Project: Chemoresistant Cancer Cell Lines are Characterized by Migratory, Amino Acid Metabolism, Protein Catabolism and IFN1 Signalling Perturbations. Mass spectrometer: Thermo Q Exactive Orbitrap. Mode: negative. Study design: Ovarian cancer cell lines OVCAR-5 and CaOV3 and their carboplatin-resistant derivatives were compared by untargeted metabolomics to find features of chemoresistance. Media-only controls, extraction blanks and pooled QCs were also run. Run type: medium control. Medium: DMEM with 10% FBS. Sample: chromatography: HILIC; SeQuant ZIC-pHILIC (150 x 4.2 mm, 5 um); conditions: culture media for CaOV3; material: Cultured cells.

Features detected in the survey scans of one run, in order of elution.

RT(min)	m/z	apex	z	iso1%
15.00	370.9587	7.4e5	-	-
15.00	274.7917	6.2e5	-	-
15.00	658.7346	5.3e5	-	-
15.00	514.7978	5.1e5	-	-
15.00	578.7982	5.1e5	-	-
15.00	602.7704	5.0e5	-	-
15.00	240.9854	4.7e5	-	-
15.00	308.9829	4.0e5	-	-
15.00	600.8418	3.5e5	-	-
15.00	541.7802	3.4e5	-	-
15.02	340.9185	1.8e6	-	-
15.02	264.9944	1.6e6	-	-
15.02	342.9159	1.6e6	-	-
15.02	378.9720	8.1e5	-	-
15.02	322.9319	6.6e5	-	-
15.02	448.8795	6.0e5	-	-
15.02	600.7742	5.9e5	-	-
15.02	546.6451	5.1e5	-	-
15.02	150.8809	4.6e5	-	-
15.02	197.0221	4.2e5	-	-
15.02	428.9177	4.2e5	-	-
15.02	146.0589	4.1e5	-	-
15.02	280.9781	3.8e5	-	-
15.02	380.9117	3.8e5	-	-
15.03	261.1371	9.4e5	-	-
15.03	215.0717	6.2e5	-	-
15.03	251.0258	6.1e5	-	-
15.03	436.9299	6.1e5	-	-
15.03	576.8070	5.1e5	-	-
15.03	285.9419	4.7e5	-	-
15.03	366.9411	4.6e5	-	-
15.03	453.8143	4.1e5	-	-
15.03	132.8875	3.6e5	-	-
15.03	134.8943	3.4e5	-	-
15.03	256.8701	3.4e5	-	-
15.05	168.0274	1.7e6	-	-
15.05	330.9659	1.6e6	-	-
15.05	225.9861	1.4e6	-	-
15.05	132.8717	1.1e6	-	-
15.05	388.9245	1.0e6	-	-
15.05	530.8667	6.2e5	-	-
15.05	444.6738	5.8e5	-	-
15.05	504.8416	5.7e5	-	-
15.05	341.9031	4.8e5	-	-
15.05	632.6243	4.6e5	-	-
15.05	458.7918	3.9e5	-	-
15.06	204.0040	1.8e6	1	20
15.06	426.8983	7.4e5	-	-
15.06	542.6239	6.4e5	-	-
15.06	152.0594	5.7e5	-	-
15.06	356.9898	5.5e5	-	-
15.06	132.8828	4.1e5	-	-
15.06	190.9546	3.8e5	-	-
15.08	273.9922	4.4e5	-	-
15.08	118.9558	4.2e5	-	-
15.10	283.9448	6.7e5	-	-
15.10	292.8272	6.5e5	-	-
15.10	147.0487	5.5e5	-	-
15.10	368.7483	4.6e5	-	-
15.10	132.9254	4.5e5	-	-
15.10	506.7930	4.4e5	-	-
15.10	590.8181	3.8e5	-	-
15.11	429.7433	4.0e5	-	-
15.13	610.5937	3.8e5	-	-
15.14	463.8024	5.3e5	-	-
15.14	296.8244	3.6e5	-	-
15.16	165.9730	7.2e5	-	-
15.16	92.9182	5.2e5	-	-
15.16	192.8849	4.4e5	-	-
15.16	365.7815	4.4e5	-	-
15.17	205.9655	9.9e5	-	-
15.17	658.5983	4.6e5	-	-
15.17	514.7099	4.2e5	-	-
15.17	252.8452	3.9e5	-	-
15.19	469.7780	1.5e6	-	-
15.19	590.6864	5.9e5	-	-
15.19	585.6942	5.9e5	-	-
15.19	532.7129	5.6e5	-	-
15.19	612.7183	5.3e5	-	-
15.19	435.8222	5.0e5	-	-
15.20	413.7872	1.2e6	-	-
15.20	672.6939	1.0e6	-	-
15.20	354.8283	8.7e5	-	-
15.20	388.7861	8.6e5	-	-
15.20	353.8633	7.4e5	-	-
15.20	446.7983	7.1e5	-	-
15.20	386.8173	7.0e5	-	-
15.20	329.8575	6.9e5	-	-
15.20	686.6402	6.5e5	-	-
15.20	750.6143	6.2e5	-	-
15.20	554.7581	6.1e5	-	-
15.20	357.8387	5.5e5	-	-
15.20	230.9358	4.4e5	-	-
15.20	257.8539	4.0e5	-	-
15.20	134.9226	4.0e5	-	-
15.20	335.8988	3.8e5	-	-
15.22	564.7893	1.8e6	-	-
15.22	392.7929	1.5e6	-	-
15.22	466.7665	1.2e6	-	-
15.22	262.8416	1.1e6	-	-
15.22	405.8054	7.9e5	-	-
15.22	610.6937	6.6e5	-	-
15.22	271.9373	6.1e5	-	-
15.22	223.9315	6.1e5	-	-
15.22	578.7420	6.0e5	-	-
15.22	462.8682	5.5e5	-	-
15.22	574.6648	5.1e5	-	-
15.22	395.7594	4.8e5	-	-
15.22	748.6162	4.4e5	-	-
15.22	364.7863	4.0e5	-	-
15.23	568.7249	2.3e6	-	-
15.23	614.7348	1.6e6	-	-
15.23	437.7903	1.4e6	-	-
15.23	447.7715	1.1e6	-	-
15.23	498.7576	1.1e6	-	-
15.23	636.6961	1.1e6	-	-
15.23	557.7139	1.0e6	-	-
15.23	494.7482	9.2e5	-	-
15.23	435.7905	8.6e5	-	-
15.23	363.8139	8.0e5	-	-
15.23	710.7460	7.5e5	-	-
15.23	411.7893	6.8e5	-	-
15.23	722.6965	6.6e5	-	-
15.23	521.7611	6.4e5	-	-
15.23	332.8766	5.7e5	-	-
15.23	162.9669	4.8e5	-	-
15.25	460.7667	2.6e6	-	-
15.25	414.8612	1.4e6	-	-
15.25	114.9541	1.4e6	-	-
15.25	474.7528	1.3e6	-	-
15.25	503.7329	1.2e6	-	-
15.25	499.7556	1.2e6	1	47
15.25	489.7722	1.2e6	-	-
15.25	384.8083	1.1e6	-	-
15.25	506.7544	1.0e6	-	-
15.25	441.7968	1.0e6	-	-
15.25	394.7894	9.8e5	-	-
15.25	414.7855	9.8e5	-	-
15.25	439.7994	9.6e5	-	-
15.25	443.7653	8.4e5	-	-
15.25	382.8109	7.3e5	-	-
15.25	458.7893	6.2e5	-	-
15.25	96.9880	6.1e5	-	-
15.25	378.8331	6.0e5	-	-
15.25	358.8370	4.9e5	-	-
15.25	96.9249	4.5e5	-	-
15.25	469.7438	4.0e5	-	-
15.25	398.7908	3.5e5	-	-
15.26	506.8300	2.7e6	-	-
15.26	268.9238	2.1e6	-	-
15.26	612.7951	1.9e6	-	-
15.26	446.7723	1.9e6	-	-
15.26	494.8047	1.7e6	-	-
15.26	436.7918	1.6e6	-	-
15.26	440.7978	1.5e6	-	-
15.26	416.7950	1.4e6	-	-
15.26	407.8116	1.1e6	-	-
15.26	465.7684	1.1e6	-	-
15.26	444.7753	1.1e6	-	-
15.26	604.7824	1.0e6	-	-
15.26	471.7449	1.0e6	-	-
15.26	448.7947	9.9e5	-	-
15.26	490.7723	8.6e5	-	-
15.26	523.7241	8.6e5	-	-
15.26	740.6621	8.0e5	-	-
15.26	348.8427	7.8e5	-	-
15.26	728.7132	7.5e5	-	-
15.26	553.7042	6.8e5	-	-
15.26	483.7965	6.7e5	-	-
15.26	459.7937	6.6e5	-	-
15.26	551.7392	6.1e5	-	-
15.26	742.6595	6.1e5	-	-
15.26	580.7168	5.7e5	-	-
15.26	824.7237	5.5e5	-	-
15.26	434.8227	5.4e5	-	-
15.26	555.7103	5.1e5	-	-
15.26	563.6879	4.8e5	-	-
15.26	684.7031	4.6e5	-	-
15.26	572.7309	4.4e5	-	-
15.26	718.7602	4.3e5	-	-
15.26	140.9277	3.7e5	-	-
15.28	576.7407	2.4e6	-	-
15.28	450.8129	2.4e6	-	-
15.28	440.8594	2.2e6	-	-
15.28	508.7729	2.1e6	-	-
15.28	626.6831	1.6e6	-	-
15.28	622.7484	1.4e6	-	-
15.28	570.7229	1.3e6	-	-
15.28	558.7733	1.3e6	-	-
15.28	450.7513	1.1e6	-	-
15.28	440.8862	9.7e5	-	-
15.28	533.7110	9.6e5	-	-
15.28	492.7802	9.4e5	-	-
15.28	382.8393	9.0e5	-	-
15.28	472.7441	8.7e5	-	-
15.28	576.6847	7.6e5	-	-
15.28	459.7874	7.3e5	-	-
15.28	414.8145	7.2e5	-	-
15.28	264.9082	7.1e5	-	-
15.28	517.7482	6.3e5	-	-
